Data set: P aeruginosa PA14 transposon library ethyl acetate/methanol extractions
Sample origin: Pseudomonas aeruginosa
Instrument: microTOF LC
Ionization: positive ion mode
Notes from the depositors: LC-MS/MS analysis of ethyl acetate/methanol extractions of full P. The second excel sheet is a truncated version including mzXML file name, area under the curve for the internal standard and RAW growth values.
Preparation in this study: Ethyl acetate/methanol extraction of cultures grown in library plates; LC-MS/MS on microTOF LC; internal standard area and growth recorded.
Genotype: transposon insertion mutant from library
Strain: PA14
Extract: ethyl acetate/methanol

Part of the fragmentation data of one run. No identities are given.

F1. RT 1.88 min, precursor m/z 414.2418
m=70.069 i=146
m=86.099 i=65
m=98.099 i=52
m=116.071 i=105
m=130.050 i=152
m=144.096 i=48
m=147.077 i=400
m=151.088 i=48
m=171.051 i=54
m=172.153 i=51
m=199.100 i=49
m=203.099 i=80
m=213.124 i=194
m=216.133 i=48
m=218.039 i=48
m=223.152 i=58
m=226.161 i=72
m=227.104 i=166
m=228.096 i=60
m=229.152 i=48
m=231.163 i=51
m=241.084 i=46
m=244.130 i=999
m=245.127 i=148
m=246.128 i=51
m=261.284 i=49
m=296.017 i=46
m=330.202 i=63

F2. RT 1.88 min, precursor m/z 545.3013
m=119.083 i=123
m=153.104 i=79
m=155.079 i=41
m=167.081 i=49
m=168.069 i=39
m=171.113 i=61
m=184.104 i=42
m=186.093 i=53
m=195.075 i=184
m=199.107 i=66
m=202.120 i=53
m=203.104 i=39
m=213.088 i=108
m=215.140 i=999
m=216.142 i=50
m=230.114 i=542
m=231.108 i=78
m=232.124 i=34
m=252.100 i=34
m=270.111 i=42
m=287.128 i=42
m=298.175 i=56
m=313.148 i=33
m=314.137 i=33
m=316.189 i=162
m=317.195 i=59
m=331.161 i=254
m=332.163 i=52

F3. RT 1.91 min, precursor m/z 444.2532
m=70.065 i=278
m=84.082 i=164
m=86.101 i=239
m=110.075 i=128
m=130.050 i=303
m=133.062 i=118
m=147.077 i=303
m=173.130 i=221
m=183.154 i=210
m=185.091 i=125
m=185.165 i=342
m=186.168 i=168
m=197.129 i=239
m=198.130 i=139
m=213.091 i=360
m=215.135 i=168
m=218.124 i=157
m=227.101 i=300
m=230.113 i=839
m=231.094 i=289
m=233.057 i=118
m=244.130 i=999
m=245.129 i=178
m=246.129 i=128
m=279.134 i=146
m=283.155 i=143
m=326.160 i=125
m=376.190 i=132

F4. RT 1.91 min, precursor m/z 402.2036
m=72.082 i=194
m=84.084 i=229
m=85.049 i=98
m=116.076 i=264
m=129.099 i=136
m=141.098 i=101
m=148.062 i=214
m=159.076 i=999
m=160.082 i=123
m=185.057 i=83
m=187.071 i=503
m=188.080 i=108
m=199.073 i=93
m=201.120 i=141
m=213.099 i=88
m=217.083 i=123
m=219.105 i=91
m=238.174 i=98
m=240.132 i=98
m=241.130 i=88
m=258.141 i=83
m=259.156 i=111
m=268.133 i=86
m=290.104 i=86
m=332.163 i=106
m=356.149 i=91
m=373.171 i=103
m=387.173 i=78

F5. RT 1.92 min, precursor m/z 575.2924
m=70.066 i=99
m=120.082 i=235
m=151.042 i=101
m=187.095 i=90
m=195.112 i=249
m=198.122 i=104
m=203.089 i=88
m=216.109 i=96
m=217.131 i=958
m=218.129 i=175
m=219.152 i=101
m=226.122 i=268
m=231.096 i=134
m=234.114 i=178
m=244.138 i=192
m=245.128 i=892
m=246.130 i=189
m=313.136 i=96
m=317.127 i=112
m=323.170 i=137
m=324.145 i=129
m=331.161 i=419
m=332.159 i=131
m=341.188 i=112
m=368.148 i=90
m=371.126 i=99
m=428.214 i=999
m=429.214 i=315

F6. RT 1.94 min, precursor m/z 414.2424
m=70.069 i=82
m=84.065 i=20
m=86.096 i=83
m=116.074 i=21
m=130.051 i=225
m=143.118 i=123
m=144.120 i=22
m=147.078 i=465
m=185.137 i=21
m=198.122 i=85
m=199.133 i=29
m=213.123 i=193
m=214.121 i=31
m=227.103 i=225
m=232.027 i=21
m=237.123 i=21
m=244.130 i=999
m=245.134 i=133
m=270.179 i=24
m=323.164 i=33
m=330.157 i=20

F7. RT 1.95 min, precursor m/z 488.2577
m=85.085 i=121
m=98.055 i=189
m=101.070 i=133
m=120.085 i=322
m=126.061 i=130
m=147.077 i=305
m=155.053 i=104
m=171.078 i=361
m=181.092 i=220
m=182.045 i=683
m=183.151 i=215
m=199.073 i=133
m=203.104 i=104
m=217.134 i=700
m=218.141 i=161
m=221.059 i=172
m=227.104 i=178
m=229.157 i=999
m=230.155 i=164
m=244.129 i=804
m=245.126 i=356
m=246.046 i=181
m=246.119 i=130
m=258.099 i=155
m=263.070 i=107
m=341.189 i=466
m=342.190 i=135
m=349.138 i=138

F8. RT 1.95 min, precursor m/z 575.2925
m=116.085 i=146
m=120.088 i=146
m=121.087 i=81
m=167.032 i=98
m=174.121 i=91
m=195.113 i=88
m=198.122 i=134
m=199.109 i=115
m=211.140 i=129
m=213.080 i=86
m=216.098 i=234
m=217.132 i=636
m=218.133 i=194
m=226.118 i=213
m=229.118 i=103
m=233.133 i=177
m=234.113 i=215
m=245.125 i=511
m=253.150 i=84
m=261.120 i=108
m=314.134 i=198
m=323.156 i=186
m=328.121 i=127
m=331.163 i=413
m=362.168 i=108
m=428.208 i=999
m=429.241 i=175
m=470.239 i=96

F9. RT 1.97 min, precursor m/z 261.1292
m=70.060 i=95
m=80.052 i=87
m=86.099 i=87
m=91.054 i=98
m=98.061 i=185
m=107.050 i=999
m=108.061 i=78
m=113.073 i=400
m=114.055 i=92
m=115.086 i=92
m=119.051 i=165
m=120.065 i=98
m=127.137 i=67
m=136.074 i=470
m=137.078 i=174
m=146.062 i=87
m=152.108 i=87
m=153.061 i=131
m=154.080 i=271
m=155.082 i=288
m=158.087 i=73
m=159.065 i=101
m=175.084 i=70
m=188.109 i=84
m=203.077 i=78
m=215.141 i=73
m=233.125 i=112
m=244.137 i=70

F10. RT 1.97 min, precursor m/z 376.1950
m=70.064 i=397
m=102.059 i=111
m=125.074 i=196
m=136.076 i=166
m=153.103 i=339
m=155.080 i=427
m=168.129 i=111
m=181.102 i=196
m=183.075 i=99
m=183.145 i=161
m=199.109 i=161
m=218.086 i=187
m=220.086 i=131
m=229.158 i=456
m=233.126 i=678
m=234.124 i=172
m=237.083 i=105
m=238.154 i=155
m=239.139 i=286
m=241.158 i=134
m=261.127 i=143
m=267.129 i=99
m=280.138 i=140
m=294.185 i=430
m=295.178 i=114
m=312.191 i=999
m=313.192 i=421
m=331.118 i=120

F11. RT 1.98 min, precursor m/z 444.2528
m=70.066 i=93
m=86.093 i=46
m=130.052 i=145
m=147.077 i=435
m=173.128 i=219
m=174.124 i=56
m=181.097 i=49
m=185.156 i=54
m=189.119 i=56
m=199.109 i=69
m=201.123 i=87
m=212.104 i=107
m=213.121 i=62
m=214.099 i=50
m=226.122 i=47
m=227.105 i=139
m=230.113 i=195
m=231.100 i=113
m=232.108 i=47
m=241.084 i=54
m=244.131 i=999
m=245.126 i=245
m=260.080 i=57
m=313.055 i=50
m=313.158 i=57
m=328.167 i=60
m=340.180 i=47
m=344.188 i=62

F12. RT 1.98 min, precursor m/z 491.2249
m=70.067 i=74
m=120.081 i=68
m=126.061 i=47
m=147.082 i=72
m=164.036 i=48
m=171.074 i=216
m=176.039 i=65
m=181.061 i=88
m=182.046 i=635
m=183.050 i=52
m=183.146 i=145
m=199.071 i=76
m=213.126 i=51
m=217.131 i=110
m=221.066 i=74
m=227.109 i=72
m=229.154 i=999
m=230.150 i=77
m=244.128 i=242
m=245.128 i=209
m=246.042 i=134
m=246.141 i=61
m=261.111 i=58
m=263.071 i=190
m=296.127 i=51
m=341.181 i=232
m=342.184 i=71
m=409.208 i=49

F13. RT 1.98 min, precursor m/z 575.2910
m=70.067 i=187
m=84.047 i=135
m=115.090 i=177
m=120.079 i=193
m=147.098 i=112
m=155.092 i=112
m=188.117 i=101
m=198.124 i=213
m=201.129 i=140
m=216.100 i=185
m=217.131 i=778
m=218.133 i=258
m=226.117 i=135
m=228.120 i=96
m=229.150 i=135
m=235.114 i=104
m=244.134 i=177
m=245.129 i=627
m=246.128 i=96
m=268.094 i=120
m=315.136 i=114
m=323.169 i=99
m=331.163 i=692
m=410.206 i=151
m=428.215 i=999
m=429.208 i=362
m=446.207 i=99
m=470.225 i=127

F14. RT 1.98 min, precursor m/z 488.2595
m=70.064 i=64
m=120.083 i=98
m=129.106 i=86
m=136.073 i=64
m=147.072 i=206
m=151.104 i=54
m=153.081 i=85
m=182.044 i=381
m=195.113 i=140
m=197.126 i=72
m=199.095 i=90
m=215.142 i=114
m=217.131 i=330
m=218.133 i=53
m=221.058 i=54
m=226.122 i=69
m=229.155 i=999
m=230.154 i=69
m=240.100 i=72
m=244.127 i=480
m=245.132 i=219
m=246.035 i=144
m=258.110 i=68
m=302.135 i=68
m=341.180 i=611
m=342.175 i=69
m=343.184 i=64
m=427.231 i=75

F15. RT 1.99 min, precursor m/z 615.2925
m=129.101 i=80
m=150.061 i=82
m=180.113 i=29
m=181.100 i=34
m=195.110 i=56
m=197.130 i=37
m=205.096 i=36
m=209.092 i=73
m=222.124 i=30
m=223.104 i=29
m=240.136 i=231
m=244.125 i=58
m=247.111 i=999
m=248.111 i=142
m=249.109 i=49
m=261.119 i=51
m=286.137 i=72
m=312.200 i=30
m=323.171 i=32
m=333.164 i=32
m=340.134 i=35
m=351.169 i=106
m=352.160 i=40
m=358.146 i=48
m=369.174 i=135
m=370.177 i=43
m=466.228 i=78
m=521.275 i=32

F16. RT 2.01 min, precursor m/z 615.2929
m=84.081 i=36
m=129.103 i=84
m=150.062 i=47
m=181.095 i=25
m=195.112 i=31
m=205.097 i=22
m=209.092 i=42
m=222.128 i=51
m=229.153 i=20
m=240.136 i=176
m=247.111 i=999
m=248.114 i=103
m=249.108 i=54
m=268.129 i=25
m=286.139 i=39
m=323.168 i=21
m=333.145 i=20
m=337.181 i=27
m=341.175 i=27
m=351.163 i=104
m=358.141 i=23
m=369.175 i=126
m=370.177 i=27
m=376.155 i=28
m=466.228 i=80

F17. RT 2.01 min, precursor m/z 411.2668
m=70.063 i=32
m=86.098 i=27
m=102.052 i=23
m=116.071 i=108
m=171.151 i=108
m=199.144 i=28
m=213.124 i=999
m=214.126 i=44
m=215.133 i=30
m=244.125 i=33

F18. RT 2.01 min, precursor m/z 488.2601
m=70.063 i=162
m=102.055 i=119
m=116.083 i=135
m=120.084 i=270
m=126.061 i=115
m=147.080 i=162
m=182.038 i=112
m=215.112 i=112
m=217.135 i=834
m=219.132 i=112
m=228.111 i=119
m=229.158 i=353
m=230.150 i=115
m=233.122 i=185
m=244.128 i=841
m=245.129 i=814
m=259.115 i=132
m=261.143 i=109
m=267.054 i=119
m=279.146 i=115
m=282.232 i=132
m=289.105 i=119
m=308.072 i=109
m=341.183 i=999
m=342.183 i=274
m=359.087 i=122
m=405.199 i=135
m=448.700 i=135

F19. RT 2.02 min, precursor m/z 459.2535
m=70.069 i=132
m=132.107 i=115
m=140.055 i=149
m=147.103 i=128
m=159.113 i=123
m=179.079 i=132
m=181.098 i=128
m=183.119 i=140
m=186.124 i=128
m=193.119 i=115
m=197.131 i=234
m=199.109 i=115
m=215.140 i=310
m=216.142 i=153
m=217.117 i=999
m=218.116 i=187
m=229.160 i=196
m=242.118 i=132
m=262.150 i=119
m=263.147 i=157
m=264.140 i=128
m=284.163 i=221
m=314.095 i=140
m=340.191 i=136
m=346.150 i=153
m=360.197 i=153
m=365.169 i=149
m=432.750 i=166

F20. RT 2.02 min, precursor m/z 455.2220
m=70.058 i=100
m=84.082 i=100
m=86.093 i=114
m=87.107 i=132
m=102.054 i=221
m=127.057 i=118
m=156.072 i=118
m=168.080 i=175
m=169.139 i=107
m=181.096 i=125
m=191.079 i=96
m=195.081 i=214
m=196.080 i=107
m=198.129 i=107
m=208.104 i=100
m=209.106 i=96
m=211.143 i=250
m=213.092 i=93
m=215.137 i=999
m=216.147 i=268
m=235.075 i=125
m=241.062 i=107
m=243.137 i=96
m=244.158 i=100
m=266.190 i=100
m=303.100 i=107
m=329.264 i=114
m=341.189 i=107

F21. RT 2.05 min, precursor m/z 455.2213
m=70.066 i=37
m=102.052 i=28
m=124.072 i=34
m=167.082 i=43
m=169.133 i=107
m=187.100 i=30
m=195.070 i=35
m=196.081 i=32
m=213.088 i=57
m=215.140 i=999
m=216.141 i=104
m=223.066 i=27
m=226.132 i=35
m=241.084 i=84
m=242.155 i=34
m=244.157 i=40
m=245.109 i=119
m=256.128 i=44
m=262.123 i=43
m=275.083 i=36
m=276.141 i=27
m=288.180 i=28
m=302.690 i=32
m=325.126 i=36
m=339.232 i=32
m=341.216 i=97
m=368.209 i=28
m=433.189 i=31

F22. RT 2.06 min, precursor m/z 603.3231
m=72.084 i=34
m=101.070 i=30
m=116.077 i=43
m=126.054 i=47
m=136.078 i=81
m=147.078 i=166
m=169.135 i=137
m=197.131 i=86
m=203.104 i=77
m=215.141 i=99
m=216.096 i=45
m=217.089 i=42
m=226.120 i=48
m=227.105 i=97
m=233.131 i=113
m=236.140 i=36
m=244.131 i=999
m=245.083 i=90
m=245.143 i=47
m=261.124 i=99
m=326.180 i=46
m=342.178 i=40
m=360.187 i=65
m=361.196 i=37
m=376.165 i=31
m=407.194 i=94
m=428.160 i=30
m=504.237 i=33

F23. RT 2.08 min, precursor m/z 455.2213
m=70.066 i=71
m=84.046 i=124
m=86.093 i=32
m=100.079 i=35
m=102.056 i=91
m=148.056 i=33
m=167.079 i=67
m=169.135 i=119
m=181.100 i=42
m=183.156 i=65
m=195.077 i=177
m=197.127 i=49
m=209.091 i=53
m=211.143 i=47
m=212.151 i=36
m=213.092 i=77
m=215.139 i=999
m=216.142 i=39
m=221.081 i=42
m=223.066 i=33
m=237.083 i=32
m=241.081 i=37
m=246.145 i=36
m=282.147 i=35
m=287.062 i=36
m=320.123 i=40
m=326.180 i=33
m=327.124 i=42

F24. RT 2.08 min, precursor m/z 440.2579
m=86.099 i=220
m=116.072 i=105
m=167.080 i=352
m=169.126 i=139
m=181.101 i=117
m=183.149 i=419
m=194.780 i=96
m=196.062 i=160
m=197.129 i=153
m=201.066 i=93
m=211.147 i=156
m=212.028 i=127
m=212.105 i=999
m=213.110 i=185
m=215.145 i=149
m=229.158 i=462
m=230.125 i=232
m=231.115 i=139
m=239.140 i=101
m=244.170 i=196
m=255.113 i=177
m=264.136 i=101
m=310.142 i=105
m=326.197 i=108
m=327.164 i=340
m=328.161 i=151
m=343.185 i=98
m=352.122 i=146

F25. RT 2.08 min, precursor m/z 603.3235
m=70.066 i=49
m=136.078 i=113
m=147.081 i=90
m=155.079 i=24
m=169.132 i=193
m=170.136 i=33
m=197.129 i=267
m=198.127 i=29
m=217.074 i=25
m=227.097 i=38
m=233.130 i=85
m=243.139 i=20
m=244.130 i=999
m=245.131 i=108
m=246.124 i=30
m=261.124 i=147
m=262.124 i=21
m=283.133 i=21
m=314.169 i=28
m=341.216 i=24
m=342.382 i=24
m=343.067 i=21
m=360.194 i=104
m=407.186 i=94
m=408.192 i=57
m=457.238 i=21
m=504.254 i=58
m=603.315 i=83

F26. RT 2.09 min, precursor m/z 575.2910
m=70.068 i=99
m=115.090 i=92
m=120.080 i=215
m=183.146 i=85
m=195.109 i=146
m=197.127 i=104
m=211.140 i=139
m=215.141 i=321
m=216.102 i=300
m=217.135 i=836
m=220.087 i=106
m=226.123 i=274
m=227.124 i=92
m=229.150 i=116
m=230.115 i=222
m=231.118 i=125
m=233.125 i=135
m=234.109 i=279
m=237.123 i=85
m=245.126 i=428
m=246.129 i=123
m=331.161 i=765
m=332.162 i=146
m=360.097 i=85
m=373.192 i=92
m=428.212 i=999
m=429.204 i=194
m=443.250 i=128

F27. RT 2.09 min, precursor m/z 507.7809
m=84.084 i=157
m=110.072 i=285
m=155.092 i=196
m=169.134 i=163
m=180.111 i=169
m=182.103 i=151
m=183.163 i=148
m=191.083 i=193
m=198.127 i=160
m=208.108 i=181
m=215.141 i=154
m=217.119 i=999
m=218.089 i=193
m=223.120 i=145
m=235.117 i=252
m=237.123 i=225
m=266.127 i=273
m=300.145 i=157
m=314.166 i=522
m=315.174 i=139
m=322.168 i=175
m=337.693 i=187
m=345.164 i=240
m=346.162 i=219
m=347.152 i=190
m=363.176 i=276
m=473.231 i=148
m=474.205 i=377

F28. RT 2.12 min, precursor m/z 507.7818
m=110.074 i=300
m=155.092 i=273
m=191.081 i=151
m=209.091 i=193
m=213.119 i=226
m=217.117 i=999
m=218.121 i=155
m=221.109 i=113
m=235.115 i=199
m=237.114 i=257
m=266.125 i=338
m=314.170 i=548
m=315.165 i=121
m=328.185 i=214
m=328.682 i=95
m=343.173 i=97
m=345.166 i=157
m=346.151 i=101
m=347.195 i=91
m=363.180 i=258
m=364.166 i=133
m=446.220 i=106
m=448.260 i=166
m=456.189 i=91
m=473.219 i=169
m=474.218 i=261
m=476.260 i=98
m=491.238 i=326

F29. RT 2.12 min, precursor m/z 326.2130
m=70.065 i=762
m=86.097 i=203
m=110.072 i=134
m=116.073 i=330
m=120.050 i=165
m=123.081 i=148
m=169.131 i=127
m=172.045 i=343
m=180.111 i=254
m=181.099 i=381
m=183.151 i=999
m=190.027 i=144
m=191.081 i=278
m=192.040 i=120
m=192.108 i=240
m=199.105 i=203
m=207.101 i=240
m=208.109 i=769
m=209.104 i=165
m=211.141 i=281
m=213.124 i=797
m=214.126 i=326
m=215.134 i=470
m=229.154 i=762
m=276.172 i=381
m=280.074 i=120
m=296.169 i=295
m=322.177 i=292

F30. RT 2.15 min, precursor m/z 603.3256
m=130.049 i=25
m=136.077 i=49
m=147.078 i=119
m=169.135 i=81
m=197.130 i=180
m=198.132 i=22
m=227.104 i=42
m=233.131 i=60
m=244.131 i=999
m=245.134 i=75
m=261.124 i=72
m=360.192 i=48
m=407.196 i=65
m=504.248 i=43
m=603.319 i=43

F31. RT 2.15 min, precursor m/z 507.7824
m=70.069 i=75
m=110.073 i=192
m=155.095 i=171
m=181.099 i=111
m=191.082 i=139
m=195.113 i=60
m=208.110 i=127
m=209.092 i=76
m=217.119 i=999
m=218.126 i=72
m=226.116 i=110
m=237.118 i=166
m=246.124 i=110
m=266.126 i=312
m=286.142 i=68
m=300.145 i=56
m=314.171 i=540
m=328.689 i=67
m=339.204 i=100
m=345.172 i=312
m=346.160 i=141
m=363.178 i=377
m=446.213 i=64
m=473.224 i=163
m=474.212 i=189
m=475.207 i=85
m=476.258 i=58
m=491.240 i=112

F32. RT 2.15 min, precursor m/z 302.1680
m=70.067 i=582
m=72.083 i=413
m=84.047 i=229
m=98.065 i=124
m=116.001 i=131
m=117.068 i=113
m=130.056 i=346
m=136.079 i=473
m=137.069 i=195
m=147.076 i=124
m=154.023 i=120
m=156.097 i=120
m=159.093 i=120
m=165.085 i=124
m=169.135 i=999
m=180.125 i=240
m=197.128 i=699
m=201.075 i=116
m=213.108 i=139
m=227.100 i=349
m=233.129 i=830
m=234.131 i=225
m=244.127 i=443
m=245.142 i=161
m=247.090 i=135
m=261.120 i=293
m=265.136 i=113
m=289.085 i=165

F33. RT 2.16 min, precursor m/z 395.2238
m=110.073 i=812
m=120.079 i=333
m=122.079 i=111
m=126.087 i=116
m=147.073 i=95
m=155.093 i=452
m=183.120 i=89
m=199.110 i=192
m=200.113 i=95
m=203.087 i=135
m=207.103 i=138
m=209.092 i=103
m=211.085 i=89
m=217.121 i=466
m=225.141 i=95
m=248.116 i=135
m=249.097 i=208
m=266.126 i=999
m=267.122 i=114
m=276.170 i=127
m=300.146 i=106
m=314.181 i=106
m=318.150 i=106
m=322.174 i=138
m=329.156 i=116
m=334.204 i=97
m=345.162 i=227
m=363.171 i=133

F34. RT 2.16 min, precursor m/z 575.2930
m=70.064 i=200
m=86.063 i=103
m=98.062 i=170
m=111.091 i=103
m=120.080 i=306
m=156.081 i=112
m=198.122 i=130
m=213.125 i=154
m=216.105 i=154
m=217.132 i=999
m=218.138 i=139
m=226.119 i=539
m=230.124 i=154
m=231.130 i=142
m=234.105 i=300
m=244.135 i=118
m=245.130 i=484
m=246.129 i=106
m=305.189 i=112
m=331.165 i=569
m=332.161 i=179
m=350.205 i=115
m=360.182 i=136
m=428.217 i=769
m=429.217 i=272
m=443.264 i=176
m=473.194 i=115
m=575.300 i=154

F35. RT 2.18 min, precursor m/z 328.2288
m=70.067 i=350
m=72.084 i=71
m=84.071 i=32
m=86.097 i=84
m=98.062 i=52
m=101.031 i=31
m=116.072 i=93
m=136.064 i=36
m=146.024 i=31
m=153.062 i=33
m=163.094 i=32
m=167.114 i=43
m=181.102 i=42
m=183.147 i=84
m=197.127 i=48
m=207.089 i=54
m=208.111 i=46
m=213.126 i=152
m=214.133 i=35
m=215.139 i=392
m=229.157 i=999
m=230.161 i=114
m=233.097 i=37
m=261.090 i=35
m=276.166 i=66
m=296.184 i=36
m=321.197 i=57
m=322.176 i=34

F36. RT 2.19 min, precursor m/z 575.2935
m=70.067 i=174
m=86.099 i=174
m=110.072 i=88
m=181.065 i=83
m=183.151 i=196
m=199.104 i=123
m=201.130 i=148
m=209.089 i=86
m=215.135 i=103
m=216.102 i=320
m=217.134 i=999
m=226.121 i=154
m=227.122 i=93
m=229.128 i=141
m=234.114 i=116
m=244.123 i=143
m=245.134 i=408
m=246.129 i=111
m=247.120 i=146
m=251.138 i=131
m=255.140 i=143
m=281.196 i=98
m=296.118 i=113
m=325.185 i=83
m=331.164 i=868
m=428.214 i=868
m=429.225 i=186
m=527.675 i=111

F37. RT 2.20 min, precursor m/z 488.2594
m=70.069 i=90
m=98.062 i=120
m=113.068 i=95
m=120.081 i=322
m=126.059 i=81
m=129.100 i=107
m=131.070 i=103
m=132.105 i=95
m=136.079 i=98
m=197.128 i=325
m=201.121 i=83
m=211.148 i=281
m=213.132 i=98
m=217.134 i=772
m=227.101 i=85
m=233.122 i=139
m=244.132 i=970
m=245.127 i=325
m=246.119 i=149
m=255.127 i=78
m=310.144 i=120
m=320.158 i=103
m=327.130 i=88
m=341.180 i=999
m=342.184 i=147
m=349.068 i=98
m=376.167 i=103
m=439.221 i=95

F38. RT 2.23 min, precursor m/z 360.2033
m=70.069 i=64
m=71.070 i=66
m=86.093 i=66
m=104.056 i=145
m=117.040 i=92
m=120.080 i=103
m=123.045 i=84
m=125.076 i=75
m=130.064 i=99
m=137.981 i=81
m=138.101 i=75
m=140.078 i=75
m=153.109 i=68
m=173.134 i=68
m=175.997 i=81
m=176.073 i=75
m=180.117 i=68
m=183.133 i=84
m=213.117 i=70
m=218.153 i=90
m=226.117 i=77
m=229.157 i=999
m=230.160 i=136
m=247.114 i=125
m=251.104 i=79
m=257.017 i=79
m=260.122 i=90
m=290.083 i=66

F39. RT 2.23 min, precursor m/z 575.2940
m=98.055 i=69
m=116.070 i=71
m=120.080 i=489
m=126.049 i=106
m=147.081 i=69
m=160.064 i=78
m=195.109 i=71
m=198.121 i=145
m=199.108 i=159
m=211.154 i=95
m=217.133 i=524
m=218.137 i=95
m=226.117 i=263
m=227.118 i=67
m=234.104 i=69
m=244.127 i=106
m=245.127 i=328
m=258.121 i=78
m=266.111 i=108
m=295.120 i=71
m=314.136 i=99
m=323.180 i=108
m=331.162 i=374
m=332.164 i=95
m=423.114 i=76
m=428.210 i=999
m=429.215 i=122
m=447.263 i=131

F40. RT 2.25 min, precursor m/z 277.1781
m=70.066 i=797
m=71.072 i=108
m=72.084 i=130
m=84.047 i=537
m=86.097 i=338
m=98.061 i=512
m=109.079 i=61
m=115.091 i=141
m=130.048 i=287
m=137.071 i=91
m=147.078 i=270
m=151.057 i=61
m=151.119 i=74
m=165.146 i=73
m=167.156 i=120
m=169.135 i=460
m=183.149 i=999
m=184.157 i=64
m=194.051 i=57
m=194.124 i=98
m=197.129 i=184
m=198.130 i=70
m=211.142 i=946
m=212.153 i=146
m=227.103 i=280
m=241.151 i=77
m=244.129 i=257
m=264.212 i=210

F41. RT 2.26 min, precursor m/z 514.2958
m=70.066 i=90
m=127.087 i=96
m=132.103 i=76
m=155.085 i=377
m=159.076 i=108
m=169.136 i=227
m=187.070 i=142
m=197.128 i=326
m=211.139 i=42
m=229.158 i=65
m=243.133 i=234
m=254.151 i=220
m=256.127 i=135
m=261.145 i=80
m=284.124 i=992
m=285.128 i=140
m=300.160 i=46
m=302.134 i=137
m=318.163 i=146
m=319.167 i=71
m=355.197 i=42
m=369.209 i=88
m=383.189 i=116
m=384.194 i=61
m=397.213 i=91
m=401.207 i=88
m=415.217 i=999
m=416.222 i=191

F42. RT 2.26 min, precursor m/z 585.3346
m=70.062 i=72
m=115.088 i=194
m=118.086 i=110
m=183.147 i=352
m=198.125 i=292
m=211.146 i=350
m=226.118 i=710
m=227.123 i=111
m=229.120 i=118
m=230.114 i=81
m=231.119 i=81
m=241.084 i=155
m=242.086 i=73
m=244.131 i=153
m=258.109 i=127
m=321.192 i=115
m=338.134 i=83
m=339.200 i=162
m=355.161 i=316
m=356.156 i=124
m=357.174 i=252
m=358.165 i=207
m=375.182 i=108
m=455.215 i=147
m=468.248 i=161
m=472.241 i=999
m=473.244 i=175
m=585.329 i=156

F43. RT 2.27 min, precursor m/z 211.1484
m=70.072 i=70
m=82.066 i=91
m=84.961 i=73
m=86.093 i=154
m=97.060 i=82
m=98.061 i=351
m=114.094 i=224
m=115.103 i=61
m=120.075 i=88
m=121.017 i=97
m=136.987 i=136
m=138.131 i=85
m=139.129 i=133
m=153.066 i=151
m=154.073 i=999
m=155.160 i=297
m=165.020 i=85
m=165.110 i=85
m=166.078 i=58
m=168.080 i=64
m=183.085 i=118
m=183.149 i=239
m=184.156 i=91
m=185.070 i=136
m=191.114 i=67
m=193.005 i=79
m=194.122 i=154
m=211.147 i=366

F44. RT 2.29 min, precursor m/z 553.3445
m=70.067 i=40
m=147.078 i=103
m=183.148 i=186
m=197.128 i=20
m=211.145 i=160
m=227.104 i=62
m=229.154 i=68
m=244.131 i=999
m=245.135 i=91
m=292.202 i=21
m=310.214 i=26
m=343.202 i=34
m=440.254 i=26

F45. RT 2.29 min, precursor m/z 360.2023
m=70.066 i=102
m=71.070 i=29
m=84.082 i=30
m=104.053 i=142
m=105.055 i=56
m=132.100 i=56
m=138.131 i=38
m=153.101 i=43
m=155.087 i=31
m=181.095 i=73
m=183.146 i=62
m=188.122 i=36
m=195.090 i=45
m=201.108 i=30
m=202.113 i=36
m=204.060 i=28
m=208.113 i=37
m=217.130 i=35
m=226.104 i=31
m=229.156 i=999
m=230.158 i=111
m=247.116 i=46
m=248.113 i=34
m=249.110 i=39
m=263.139 i=66
m=264.129 i=26
m=279.094 i=27
m=323.061 i=42

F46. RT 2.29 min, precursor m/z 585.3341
m=197.127 i=177
m=198.123 i=654
m=208.113 i=206
m=209.098 i=140
m=211.140 i=259
m=213.088 i=251
m=225.125 i=164
m=226.117 i=551
m=227.107 i=390
m=229.114 i=234
m=230.114 i=337
m=243.138 i=238
m=258.107 i=333
m=321.197 i=267
m=326.162 i=156
m=327.176 i=185
m=339.199 i=292
m=344.173 i=255
m=355.160 i=185
m=356.162 i=210
m=357.180 i=193
m=358.168 i=189
m=405.137 i=144
m=455.212 i=337
m=468.242 i=214
m=472.235 i=999
m=473.249 i=197
m=568.327 i=169

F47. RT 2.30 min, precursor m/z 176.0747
m=68.015 i=30
m=89.039 i=22
m=103.056 i=51
m=117.061 i=50
m=120.046 i=121
m=130.066 i=538
m=131.069 i=41
m=133.047 i=20
m=144.044 i=25
m=158.059 i=98
m=159.069 i=999
m=160.071 i=188
m=161.074 i=35
m=162.052 i=48

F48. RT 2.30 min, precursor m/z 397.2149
m=70.062 i=103
m=86.099 i=85
m=98.052 i=93
m=143.122 i=147
m=147.112 i=75
m=155.096 i=175
m=166.086 i=93
m=172.083 i=85
m=173.100 i=72
m=176.080 i=75
m=183.154 i=124
m=184.096 i=77
m=187.118 i=72
m=199.073 i=83
m=226.110 i=101
m=228.044 i=116
m=229.155 i=999
m=231.149 i=93
m=233.992 i=83
m=240.165 i=70
m=244.163 i=77
m=256.087 i=80
m=266.124 i=142
m=274.133 i=70
m=279.094 i=85
m=286.170 i=75
m=313.069 i=85
m=361.150 i=75

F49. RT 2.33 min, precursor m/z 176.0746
m=90.046 i=38
m=92.030 i=30
m=110.039 i=45
m=116.048 i=58
m=118.056 i=35
m=119.041 i=39
m=120.047 i=109
m=130.067 i=256
m=131.069 i=31
m=133.062 i=34
m=134.067 i=44
m=137.054 i=23
m=144.043 i=31
m=158.060 i=333
m=159.070 i=999
m=160.071 i=180
m=161.073 i=25
m=162.053 i=38
m=174.083 i=45
m=176.075 i=236

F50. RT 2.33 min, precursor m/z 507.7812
m=70.064 i=196
m=98.062 i=150
m=110.074 i=132
m=138.123 i=117
m=167.115 i=114
m=176.076 i=120
m=195.119 i=129
m=199.110 i=160
m=213.119 i=256
m=217.118 i=999
m=223.124 i=126
m=231.115 i=123
m=235.119 i=253
m=246.118 i=253
m=266.124 i=286
m=267.129 i=162
m=295.154 i=190
m=312.190 i=117
m=314.171 i=611
m=345.162 i=184
m=346.153 i=328
m=363.174 i=367
m=445.212 i=150
m=448.271 i=132
m=460.239 i=117
m=473.226 i=265
m=474.211 i=226
m=476.266 i=153

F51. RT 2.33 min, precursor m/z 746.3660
m=84.082 i=121
m=147.118 i=198
m=167.080 i=160
m=200.055 i=121
m=213.127 i=118
m=217.135 i=489
m=226.149 i=420
m=227.117 i=153
m=229.155 i=184
m=244.166 i=999
m=254.143 i=118
m=259.074 i=305
m=284.121 i=187
m=292.128 i=295
m=293.120 i=250
m=296.128 i=121
m=355.191 i=125
m=356.127 i=163
m=381.165 i=194
m=411.202 i=208
m=415.219 i=135
m=475.216 i=132
m=476.210 i=170
m=488.277 i=166
m=530.195 i=121
m=682.357 i=572
m=683.361 i=340
m=746.363 i=479
